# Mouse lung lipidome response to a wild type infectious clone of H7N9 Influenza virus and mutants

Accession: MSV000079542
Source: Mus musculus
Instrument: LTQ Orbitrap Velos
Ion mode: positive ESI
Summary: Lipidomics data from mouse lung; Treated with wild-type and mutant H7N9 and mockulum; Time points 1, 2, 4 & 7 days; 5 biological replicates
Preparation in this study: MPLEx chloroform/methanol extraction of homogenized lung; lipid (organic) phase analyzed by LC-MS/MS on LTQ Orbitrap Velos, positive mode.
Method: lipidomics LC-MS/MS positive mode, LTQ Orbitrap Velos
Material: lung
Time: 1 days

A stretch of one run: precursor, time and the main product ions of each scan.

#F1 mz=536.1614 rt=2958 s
{"mz_array": [299.062, 281.051, 149.045, 415.037, 344.976, 359.029, 167.055, 184.073, 221.084, 341.018, 223.063, 264.269, 326.966, 147.066], "intensity_array": [100, 88, 67, 38, 27, 16, 15, 14, 13, 13, 10, 10, 8, 6]}

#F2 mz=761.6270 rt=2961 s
{"mz_array": [183.973, 620.585, 743.442, 718.563, 185.045, 702.532, 725.626, 576.591, 719.531, 621.487, 703.568, 619.584, 744.130, 523.234], "intensity_array": [100, 35, 35, 26, 15, 13, 12, 11, 11, 9, 5, 5, 5, 5]}

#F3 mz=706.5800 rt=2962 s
{"mz_array": [184.073, 185.077, 186.077], "intensity_array": [100, 25, 20]}

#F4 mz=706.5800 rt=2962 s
{"mz_array": [184.011, 185.005, 185.990, 688.608, 187.016], "intensity_array": [100, 37, 31, 17, 4]}

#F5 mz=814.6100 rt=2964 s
{"mz_array": [629.531, 756.596, 673.527, 544.349, 628.621, 782.600, 183.991, 674.263, 627.638, 755.630, 796.576], "intensity_array": [100, 51, 48, 22, 11, 10, 6, 6, 6, 5, 5]}

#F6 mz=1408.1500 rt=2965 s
{"mz_array": [704.647, 887.719, 705.637, 703.659, 888.716, 886.720, 718.623], "intensity_array": [100, 71, 58, 52, 46, 29, 4]}

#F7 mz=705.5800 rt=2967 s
{"mz_array": [184.073, 185.077, 186.078, 125.000], "intensity_array": [100, 27, 12, 3]}

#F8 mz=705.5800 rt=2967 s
{"mz_array": [184.039, 185.041, 186.050, 687.703], "intensity_array": [100, 36, 25, 21]}

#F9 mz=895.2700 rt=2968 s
{"mz_array": [835.579, 445.844, 354.946, 613.543, 764.531, 634.470, 628.634, 807.672, 837.785, 344.173, 651.676, 451.065, 701.703, 714.615], "intensity_array": [100, 35, 31, 29, 21, 21, 19, 19, 17, 17, 16, 16, 15, 15]}

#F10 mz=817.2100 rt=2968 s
{"mz_array": [798.621, 183.990, 632.625, 799.675, 676.627, 675.568, 731.656, 758.656, 756.656, 518.311, 630.683, 785.722, 546.416, 519.315], "intensity_array": [100, 88, 65, 59, 38, 37, 34, 30, 29, 28, 22, 22, 22, 22]}

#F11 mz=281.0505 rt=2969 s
{"mz_array": [221.155, 263.172, 281.048, 245.245, 264.073, 262.248, 265.074, 137.130, 151.173, 167.190, 239.073, 141.183, 207.109, 211.247], "intensity_array": [100, 97, 56, 16, 15, 9, 9, 8, 7, 6, 6, 6, 6, 5]}

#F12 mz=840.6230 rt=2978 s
{"mz_array": [655.606, 782.655, 184.000, 570.405, 781.626, 822.812, 808.619, 654.635], "intensity_array": [100, 64, 18, 9, 5, 5, 5, 3]}

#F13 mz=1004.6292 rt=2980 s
{"mz_array": [986.932, 944.870, 945.682, 946.734, 784.426, 968.701, 611.809, 941.937, 880.608, 723.379, 985.043, 930.742, 924.569, 816.759], "intensity_array": [100, 31, 27, 16, 16, 16, 15, 14, 14, 11, 11, 11, 11, 10]}

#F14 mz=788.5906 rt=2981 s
{"mz_array": [603.569, 647.527, 183.968, 730.587, 770.623, 729.610, 604.215, 745.603, 648.198], "intensity_array": [100, 81, 25, 11, 10, 10, 5, 3, 3]}

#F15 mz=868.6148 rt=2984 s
{"mz_array": [683.629, 258.046, 850.641, 611.583, 767.672, 653.568, 809.651, 810.593, 849.893, 570.473, 669.675, 725.702, 805.748, 584.295], "intensity_array": [100, 64, 63, 56, 47, 36, 26, 18, 16, 12, 12, 12, 12, 11]}

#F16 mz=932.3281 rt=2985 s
{"mz_array": [627.590, 914.740, 286.984, 703.586, 873.659, 874.577, 887.874, 871.863, 913.745, 886.860, 668.411, 915.840, 646.462, 805.347], "intensity_array": [100, 50, 24, 18, 13, 12, 9, 8, 8, 7, 7, 6, 6, 6]}

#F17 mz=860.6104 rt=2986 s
{"mz_array": [675.655, 842.568, 603.556, 773.653, 653.428, 258.146, 207.986, 843.659, 633.613, 778.591, 759.655, 674.934, 762.554, 470.451], "intensity_array": [100, 56, 31, 22, 16, 15, 15, 13, 13, 12, 12, 11, 9, 8]}

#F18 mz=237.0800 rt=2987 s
{"mz_array": [116.968, 195.036, 134.979, 237.081], "intensity_array": [100, 67, 10, 4]}

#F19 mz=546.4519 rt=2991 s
{"mz_array": [447.274, 528.400, 529.452, 483.385, 501.394, 488.337, 486.500, 465.306, 361.306, 416.216, 511.354, 123.077, 510.436, 287.128], "intensity_array": [100, 62, 53, 18, 11, 10, 6, 6, 5, 5, 5, 4, 4, 3]}

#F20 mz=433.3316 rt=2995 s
{"mz_array": [289.093, 275.077, 141.040, 127.035, 320.906, 85.077, 322.914, 293.121, 307.173, 148.925, 415.366, 99.088, 416.268, 414.399], "intensity_array": [100, 92, 60, 54, 38, 32, 31, 30, 26, 21, 20, 16, 10, 5]}

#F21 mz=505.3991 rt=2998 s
{"mz_array": [487.460, 460.385, 417.172, 283.076, 447.264, 281.265, 488.523, 373.116, 442.393, 431.233, 282.132, 469.464, 489.228, 445.523], "intensity_array": [100, 94, 45, 28, 27, 23, 23, 21, 18, 15, 14, 13, 12, 11]}

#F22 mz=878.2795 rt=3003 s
{"mz_array": [355.034, 815.091, 445.179, 371.154, 429.145, 503.139, 281.033, 819.597, 577.158, 340.965, 266.936, 519.178, 860.499, 297.072], "intensity_array": [100, 52, 32, 30, 24, 23, 17, 14, 14, 11, 10, 9, 9, 8]}

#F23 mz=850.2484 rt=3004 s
{"mz_array": [815.261, 355.066, 814.534, 445.119, 371.137, 577.102, 503.159, 429.097, 281.034, 519.212, 341.020, 832.786, 267.046, 790.698], "intensity_array": [100, 68, 28, 26, 25, 20, 19, 17, 15, 9, 8, 8, 7, 6]}

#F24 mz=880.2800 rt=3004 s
{"mz_array": [355.017, 817.094, 356.075, 357.080, 793.586, 636.594, 505.197, 373.169, 862.624, 447.118, 503.248, 445.080, 820.707, 579.057], "intensity_array": [100, 93, 69, 69, 57, 51, 35, 24, 23, 22, 21, 20, 16, 15]}

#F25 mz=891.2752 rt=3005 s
{"mz_array": [873.687, 707.631, 872.711, 805.677, 833.650, 832.602, 827.905, 705.573, 802.555, 706.638, 625.524, 729.619, 792.223, 858.719], "intensity_array": [100, 89, 71, 50, 49, 47, 41, 41, 35, 26, 26, 26, 24, 23]}

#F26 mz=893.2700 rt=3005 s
{"mz_array": [605.539, 875.729, 833.574, 808.566, 832.709, 708.817, 830.930, 805.661, 592.345, 861.666, 862.568, 807.079, 384.965, 564.439], "intensity_array": [100, 100, 73, 70, 65, 63, 62, 53, 51, 50, 49, 47, 46, 43]}

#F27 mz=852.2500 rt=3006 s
{"mz_array": [817.101, 355.035, 356.077, 357.118, 834.700, 447.079, 371.214, 281.076, 445.153, 505.149, 579.245, 431.158, 793.578, 667.672], "intensity_array": [100, 21, 15, 15, 12, 11, 10, 9, 8, 8, 8, 7, 7, 7]}

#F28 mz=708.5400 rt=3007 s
{"mz_array": [184.073, 185.077, 186.078], "intensity_array": [100, 26, 13]}

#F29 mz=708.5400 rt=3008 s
{"mz_array": [183.974, 184.974, 185.976, 663.475], "intensity_array": [100, 31, 13, 5]}

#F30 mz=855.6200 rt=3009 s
{"mz_array": [611.570, 570.293, 810.615, 324.265, 389.310, 796.610, 496.338, 469.409, 672.621, 837.702], "intensity_array": [100, 33, 26, 24, 16, 15, 8, 5, 5, 4]}

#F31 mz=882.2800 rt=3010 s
{"mz_array": [184.073, 795.487, 689.159, 863.543, 249.197, 324.215, 706.038, 386.288, 783.596, 385.255, 253.235, 179.125, 858.174, 520.336], "intensity_array": [100, 21, 7, 7, 6, 6, 6, 6, 6, 6, 6, 6, 6, 6]}

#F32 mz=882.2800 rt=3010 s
{"mz_array": [819.165, 795.558, 794.627, 638.440, 864.614, 357.064, 356.087, 355.036, 577.562, 824.663, 506.238, 837.712, 359.054, 697.688], "intensity_array": [100, 90, 69, 55, 52, 49, 48, 36, 29, 25, 23, 23, 18, 18]}

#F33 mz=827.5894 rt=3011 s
{"mz_array": [769.548, 305.935, 809.576, 184.005, 768.605, 642.579, 645.555, 810.632, 307.980, 628.681, 791.721, 306.912, 792.709, 767.643], "intensity_array": [100, 59, 50, 28, 23, 21, 21, 17, 11, 9, 7, 6, 6, 5]}

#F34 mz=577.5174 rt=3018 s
{"mz_array": [265.202, 239.156, 559.458, 247.235, 321.259, 503.472, 560.420, 221.110, 135.098, 149.066, 123.068, 517.407, 521.607, 237.158], "intensity_array": [100, 55, 32, 28, 21, 18, 11, 9, 9, 8, 7, 7, 6, 5]}

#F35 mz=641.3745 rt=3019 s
{"mz_array": [355.306, 195.023, 623.405, 578.586, 583.390, 582.437, 624.423, 183.955, 523.587, 605.505, 596.391, 560.540, 518.486, 311.228], "intensity_array": [100, 96, 60, 25, 24, 23, 20, 15, 15, 14, 12, 11, 11, 9]}

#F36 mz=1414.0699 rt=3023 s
{"mz_array": [707.628, 708.613, 706.620, 721.634, 722.589, 890.701, 720.644, 1355.191, 891.648], "intensity_array": [100, 57, 55, 14, 9, 6, 6, 5, 4]}

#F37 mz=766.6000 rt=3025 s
{"mz_array": [625.515, 721.428, 183.957, 707.436, 496.333, 708.520, 748.532, 661.458, 583.489, 624.530, 623.530, 703.581, 749.511, 665.261], "intensity_array": [100, 97, 70, 65, 31, 25, 16, 13, 12, 11, 10, 6, 6, 5]}

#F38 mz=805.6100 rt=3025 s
{"mz_array": [561.584, 184.023, 520.338, 746.611, 760.523, 324.291, 339.312, 745.632, 494.290, 622.598, 787.742, 496.316, 620.466, 747.579], "intensity_array": [100, 66, 58, 36, 30, 23, 16, 14, 7, 7, 6, 6, 5, 5]}

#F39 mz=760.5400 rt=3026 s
{"mz_array": [184.045, 575.563, 505.161, 742.612, 701.499, 619.544, 281.005, 283.042, 504.179, 429.199, 431.169, 700.552, 282.094, 503.135], "intensity_array": [100, 18, 12, 12, 10, 8, 6, 5, 4, 4, 4, 3, 3, 3]}

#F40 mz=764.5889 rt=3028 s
{"mz_array": [623.537, 706.620, 184.011, 579.502, 746.563], "intensity_array": [100, 73, 11, 4, 4]}

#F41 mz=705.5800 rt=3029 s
{"mz_array": [184.083, 185.092, 186.186, 687.682], "intensity_array": [100, 25, 11, 5]}

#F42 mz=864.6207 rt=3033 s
{"mz_array": [679.596, 728.622, 806.630, 846.590, 801.242, 563.081, 540.629, 805.612, 604.707, 355.090, 804.639, 802.165, 579.192, 505.169], "intensity_array": [100, 65, 49, 48, 45, 28, 20, 16, 11, 10, 9, 9, 9, 8]}

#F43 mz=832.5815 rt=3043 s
{"mz_array": [184.008, 772.497, 647.590, 355.020, 773.478, 814.709, 771.513, 281.017, 588.544, 648.525, 503.054], "intensity_array": [100, 28, 22, 18, 14, 6, 6, 5, 5, 4, 3]}

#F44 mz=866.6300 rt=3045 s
{"mz_array": [681.615, 808.694, 848.755, 184.043, 807.540, 683.381, 568.322, 803.294, 849.731, 828.738, 834.771, 582.454, 830.884, 831.640], "intensity_array": [100, 39, 28, 21, 17, 14, 13, 10, 9, 9, 8, 7, 7, 7]}

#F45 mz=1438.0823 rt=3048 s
{"mz_array": [733.600, 707.579, 732.604, 706.593, 747.621, 746.631, 720.633, 721.578, 1380.204, 890.666, 916.714, 915.690, 889.677], "intensity_array": [100, 94, 94, 90, 15, 14, 14, 13, 10, 7, 6, 4, 4]}

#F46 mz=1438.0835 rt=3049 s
{"mz_array": [732.552, 706.571, 746.605, 720.579, 889.590, 915.617, 1379.052, 733.289], "intensity_array": [100, 91, 14, 13, 7, 6, 6, 4]}

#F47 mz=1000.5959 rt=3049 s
{"mz_array": [982.773, 991.757, 915.687, 728.831, 983.875, 928.998, 620.525, 965.950, 770.965, 578.421, 941.577, 752.703, 723.116, 514.379], "intensity_array": [100, 20, 19, 15, 14, 14, 13, 13, 12, 12, 12, 12, 11, 11]}

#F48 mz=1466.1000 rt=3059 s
{"mz_array": [733.626, 732.667, 734.557, 747.609, 746.620, 748.583, 1407.125, 916.651, 917.615, 915.595], "intensity_array": [100, 64, 59, 15, 9, 9, 6, 6, 4, 3]}

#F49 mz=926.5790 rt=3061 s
{"mz_array": [908.778, 866.586, 867.869, 868.818, 890.774, 743.737, 759.689, 787.088, 550.366, 894.648, 586.638, 870.712, 853.042, 807.662], "intensity_array": [100, 56, 22, 22, 21, 20, 20, 16, 15, 15, 13, 13, 12, 12]}

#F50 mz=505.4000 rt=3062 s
{"mz_array": [487.365, 489.135, 460.335, 283.061, 447.467, 488.369, 496.659, 282.115, 459.310, 281.061, 417.170, 184.064, 446.236, 445.316], "intensity_array": [100, 49, 47, 45, 35, 29, 25, 23, 23, 23, 21, 19, 16, 10]}

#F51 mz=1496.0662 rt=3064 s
{"mz_array": [764.656, 732.665, 1129.915, 746.598, 748.675, 762.621, 1437.232, 748.045, 790.806, 1130.777, 915.769, 778.709, 1478.174, 1408.337], "intensity_array": [100, 87, 50, 28, 19, 13, 12, 11, 10, 9, 8, 7, 6, 6]}

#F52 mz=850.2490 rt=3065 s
{"mz_array": [184.073, 302.009, 476.314, 478.327, 300.014, 301.016, 222.013, 185.077, 125.000, 479.323], "intensity_array": [100, 59, 22, 17, 15, 6, 6, 4, 4, 3]}

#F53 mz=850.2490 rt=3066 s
{"mz_array": [815.177, 355.013, 478.421, 476.341, 301.969, 832.647, 429.057, 503.162, 655.621, 534.382, 790.507, 665.700, 371.163, 445.152], "intensity_array": [100, 57, 39, 33, 29, 27, 25, 24, 24, 23, 23, 21, 19, 19]}

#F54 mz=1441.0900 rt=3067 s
{"mz_array": [734.565, 708.585, 733.598, 707.589, 735.571, 709.575, 706.572, 732.579, 722.579, 1382.064, 748.687, 721.558, 747.628, 749.642], "intensity_array": [100, 89, 88, 78, 50, 36, 34, 33, 13, 13, 13, 13, 12, 9]}

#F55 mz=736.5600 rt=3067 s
{"mz_array": [184.073, 185.077, 186.078, 187.081, 125.000], "intensity_array": [100, 31, 30, 9, 7]}

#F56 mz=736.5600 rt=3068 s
{"mz_array": [184.005, 185.988, 184.992, 186.985, 677.489, 718.520], "intensity_array": [100, 47, 44, 12, 4, 4]}

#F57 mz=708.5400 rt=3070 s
{"mz_array": [184.073, 185.077, 186.077], "intensity_array": [100, 27, 12]}

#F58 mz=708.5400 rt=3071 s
{"mz_array": [184.004, 184.996, 185.982], "intensity_array": [100, 31, 16]}

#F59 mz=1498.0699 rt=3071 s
{"mz_array": [766.670, 732.719, 733.724, 1131.909, 764.879, 746.883, 765.780, 747.674, 1131.255, 750.742, 1004.674, 1003.856, 706.998, 1423.227], "intensity_array": [100, 82, 36, 34, 25, 19, 13, 12, 10, 9, 9, 6, 6, 6]}

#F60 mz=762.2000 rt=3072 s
{"mz_array": [184.039, 373.103, 371.120, 355.045, 357.042, 702.490, 372.132, 447.127, 744.566, 356.063, 431.153, 445.161, 703.550, 577.610], "intensity_array": [100, 95, 89, 87, 76, 57, 53, 48, 47, 45, 41, 35, 34, 27]}

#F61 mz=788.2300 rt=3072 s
{"mz_array": [184.073, 646.488, 164.008, 120.966, 647.492, 624.506, 645.484, 603.533, 744.465, 185.076, 625.508], "intensity_array": [100, 55, 25, 17, 16, 15, 6, 5, 5, 5, 5]}

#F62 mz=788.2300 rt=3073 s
{"mz_array": [744.505, 646.533, 603.586, 647.524, 745.485, 183.993, 371.062, 355.046, 645.688, 743.624, 728.515, 729.522, 664.570, 445.103], "intensity_array": [100, 85, 47, 36, 33, 20, 14, 12, 9, 9, 9, 8, 8, 6]}

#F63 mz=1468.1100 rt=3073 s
{"mz_array": [184.073, 185.077, 186.078, 125.000, 98.984], "intensity_array": [100, 21, 10, 10, 3]}

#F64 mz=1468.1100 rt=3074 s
{"mz_array": [734.598, 735.594, 733.608, 736.584, 732.557, 748.581, 749.571, 747.606, 1409.223, 918.669, 917.698, 750.649, 916.674], "intensity_array": [100, 78, 72, 28, 27, 14, 12, 11, 6, 6, 6, 5, 4]}

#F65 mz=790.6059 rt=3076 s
{"mz_array": [732.600, 605.560, 649.509, 183.990, 730.614], "intensity_array": [100, 40, 23, 6, 4]}

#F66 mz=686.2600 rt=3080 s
{"mz_array": [609.139, 431.077, 429.258, 355.095, 371.035, 669.417, 184.015, 637.341, 626.563, 430.107, 343.168, 627.454, 579.124, 668.445], "intensity_array": [100, 56, 29, 28, 28, 21, 16, 13, 12, 12, 12, 9, 8, 8]}

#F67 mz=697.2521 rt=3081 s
{"mz_array": [573.543, 572.489, 571.457, 679.626, 551.663, 599.558, 651.578, 336.246, 652.600], "intensity_array": [100, 19, 11, 8, 6, 4, 4, 4, 3]}

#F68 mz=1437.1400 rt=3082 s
{"mz_array": [915.654, 732.594, 705.637, 746.593, 916.779, 704.726, 733.526, 1378.223], "intensity_array": [100, 84, 64, 7, 6, 5, 4, 3]}

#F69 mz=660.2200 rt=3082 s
{"mz_array": [239.076, 237.079, 238.080, 240.077, 241.072, 163.060, 313.096, 184.074], "intensity_array": [100, 86, 46, 21, 11, 7, 4, 3]}

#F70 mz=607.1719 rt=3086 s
{"mz_array": [237.072, 385.149, 163.019, 311.075, 132.970, 266.252, 265.206, 429.168, 184.095, 281.066, 268.320, 207.009, 355.145, 532.579], "intensity_array": [100, 93, 87, 82, 10, 9, 8, 6, 5, 5, 5, 5, 4, 4]}

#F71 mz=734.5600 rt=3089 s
{"mz_array": [184.027, 185.016, 186.025], "intensity_array": [100, 29, 12]}

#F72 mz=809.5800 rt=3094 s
{"mz_array": [184.073, 185.077, 186.078, 125.000], "intensity_array": [100, 21, 10, 3]}

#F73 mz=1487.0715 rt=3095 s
{"mz_array": [782.609, 706.594, 755.592, 756.570, 754.605, 796.707, 783.605, 965.688, 966.707, 720.705, 705.635, 696.591, 732.584, 572.582], "intensity_array": [100, 73, 46, 37, 26, 15, 15, 14, 11, 11, 9, 8, 8, 6]}

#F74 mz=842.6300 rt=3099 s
{"mz_array": [657.597, 784.606, 783.623, 824.671, 656.583, 655.668, 183.982, 782.625, 701.592, 825.718, 544.441], "intensity_array": [100, 71, 18, 14, 13, 8, 8, 6, 6, 4, 3]}

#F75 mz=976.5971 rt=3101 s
{"mz_array": [958.805, 478.388, 782.713, 917.743, 900.595, 940.669, 862.722, 732.660, 846.608, 793.552, 674.569, 480.528, 959.677, 741.550], "intensity_array": [100, 59, 47, 43, 41, 38, 37, 34, 31, 30, 25, 22, 21, 21]}

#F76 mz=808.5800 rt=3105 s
{"mz_array": [184.022, 185.005, 748.537, 749.525, 186.008], "intensity_array": [100, 17, 10, 5, 4]}

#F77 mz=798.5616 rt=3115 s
{"mz_array": [780.581, 183.993, 739.556, 738.587, 414.260, 740.583, 615.629, 614.532, 613.622, 385.228, 478.438, 496.341, 781.486, 657.586], "intensity_array": [100, 87, 38, 26, 20, 8, 7, 6, 6, 6, 6, 5, 5, 5]}

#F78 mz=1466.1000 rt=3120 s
{"mz_array": [733.629, 732.618, 734.616, 747.635, 748.640, 746.671, 916.668, 1407.232, 917.817], "intensity_array": [100, 61, 57, 15, 10, 8, 7, 5, 4]}

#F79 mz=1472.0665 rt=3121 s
{"mz_array": [732.539, 690.557, 782.727, 740.693, 754.721, 923.868, 1454.055, 706.630, 573.515, 755.762, 796.870, 740.006, 783.591, 1221.129], "intensity_array": [100, 77, 68, 62, 54, 43, 35, 34, 30, 30, 23, 22, 21, 19]}

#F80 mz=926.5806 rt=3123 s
{"mz_array": [908.790, 864.990, 785.488, 606.815, 866.676, 867.542, 780.717, 890.552, 276.030, 584.416, 561.323, 892.796, 514.521, 670.434], "intensity_array": [100, 20, 19, 16, 16, 16, 15, 14, 13, 11, 10, 10, 10, 10]}

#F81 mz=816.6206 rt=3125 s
{"mz_array": [675.560, 758.605, 631.587, 183.989, 798.620, 757.552, 630.773, 756.613], "intensity_array": [100, 39, 35, 12, 9, 4, 4, 3]}

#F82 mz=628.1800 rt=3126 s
{"mz_array": [237.079, 239.076, 238.079, 311.097, 357.068], "intensity_array": [100, 45, 28, 4, 4]}

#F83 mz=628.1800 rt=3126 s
{"mz_array": [237.053, 239.060, 238.020, 341.315, 311.086, 313.060, 611.191, 312.089, 579.122, 342.301], "intensity_array": [100, 56, 36, 18, 15, 14, 7, 6, 5, 4]}

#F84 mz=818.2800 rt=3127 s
{"mz_array": [503.116, 741.119, 429.119, 281.066, 445.125, 755.212, 355.088, 371.118, 676.641, 677.592, 519.108, 341.027, 633.694, 184.029], "intensity_array": [100, 61, 53, 38, 31, 29, 28, 24, 18, 15, 14, 10, 9, 7]}

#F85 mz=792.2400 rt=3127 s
{"mz_array": [650.568, 651.533, 743.141, 505.112, 757.263, 649.571, 503.140, 504.123, 431.064, 184.015, 429.058, 280.995, 447.101, 742.018], "intensity_array": [100, 57, 32, 18, 11, 10, 7, 7, 7, 5, 5, 4, 4, 4]}

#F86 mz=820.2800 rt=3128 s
{"mz_array": [505.061, 743.345, 761.471, 431.073, 757.198, 503.069, 504.073, 742.616, 429.109, 281.070, 430.142, 357.079, 355.115, 447.193], "intensity_array": [100, 77, 61, 52, 47, 37, 36, 33, 26, 25, 25, 22, 22, 20]}

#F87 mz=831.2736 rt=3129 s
{"mz_array": [184.073, 647.501, 146.982, 648.505, 625.518, 771.497, 185.077, 626.522, 772.502], "intensity_array": [100, 57, 47, 28, 8, 8, 5, 5, 3]}

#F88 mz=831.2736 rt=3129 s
{"mz_array": [771.573, 772.510, 647.564, 648.561, 770.657, 812.695, 183.993], "intensity_array": [100, 47, 15, 9, 6, 4, 4]}

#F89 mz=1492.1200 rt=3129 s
{"mz_array": [759.634, 733.632, 760.640, 732.631, 758.641, 734.617, 773.674, 747.664, 1433.156, 774.663, 772.637, 746.708, 942.812, 748.709], "intensity_array": [100, 97, 65, 59, 56, 54, 15, 14, 12, 11, 9, 8, 8, 8]}

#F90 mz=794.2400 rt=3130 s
{"mz_array": [745.080, 759.162, 505.169, 507.151, 506.135, 431.128, 652.631, 283.144, 432.160, 184.036, 373.175, 504.192, 433.096, 653.668], "intensity_array": [100, 33, 30, 25, 19, 13, 11, 9, 9, 9, 8, 8, 8, 8]}

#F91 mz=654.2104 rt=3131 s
{"mz_array": [636.485, 635.728, 184.041, 378.354, 591.564, 608.692, 236.985, 341.401, 369.346, 594.267, 387.360, 311.070, 609.358, 367.376], "intensity_array": [100, 71, 57, 53, 47, 44, 41, 32, 29, 29, 29, 28, 24, 23]}
